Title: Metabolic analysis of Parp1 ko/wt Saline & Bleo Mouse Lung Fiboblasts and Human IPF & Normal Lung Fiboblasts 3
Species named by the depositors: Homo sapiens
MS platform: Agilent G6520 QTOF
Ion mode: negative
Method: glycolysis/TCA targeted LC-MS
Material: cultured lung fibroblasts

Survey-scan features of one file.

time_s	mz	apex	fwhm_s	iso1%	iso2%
152	390.829	1.1e3	9	-	-
152	242.175	1.0e3	12	-	-
152	794.169	1.0e3	11	-	-
152	647.124	9.9e2	10	60	-
153	693.970	2.1e3	21	-	-
153	593.978	1.3e3	19	-	-
153	388.830	1.1e3	10	-	-
153	417.261	8.7e2	10	-	-
153	1036.070	7.2e2	35	-	-
154	755.983	3.3e3	17	18	34
154	1005.970	2.7e3	24	35	-
154	152.931	1.9e3	14	-	-
154	150.933	1.9e3	14	-	-
154	116.971	1.8e3	48	-	-
154	645.128	1.2e3	11	-	-
154	884.006	1.2e3	26	-	-
154	469.944	1.2e3	22	-	-
154	176.992	1.0e3	7	-	-
154	424.790	8.4e2	8	-	-
155	261.060	3.4e3	19	-	-
155	248.972	3.4e3	13	-	-
155	1033.986	3.3e3	55	28	-
155	1007.997	1.4e3	28	-	-
155	840.007	1.3e3	22	-	-
155	116.928	1.2e3	10	-	-
155	481.963	1.2e3	14	-	-
156	295.073	2.8e3	6	-	-
156	205.035	2.5e3	8	-	-
156	334.055	1.4e3	16	-	-
156	243.010	9.4e2	8	-	-
156	1005.009	7.2e2	18	-	-
157	822.574	2.8e3	12	-	-
157	528.288	2.3e3	5	-	-
157	129.020	2.0e3	8	-	-
158	610.539	3.2e3	8	39	-
158	437.287	2.5e3	5	-	-
158	443.243	2.1e3	5	-	-
158	335.128	1.9e3	10	-	-
158	227.070	1.9e3	12	-	-
158	383.220	1.8e3	4	-	-
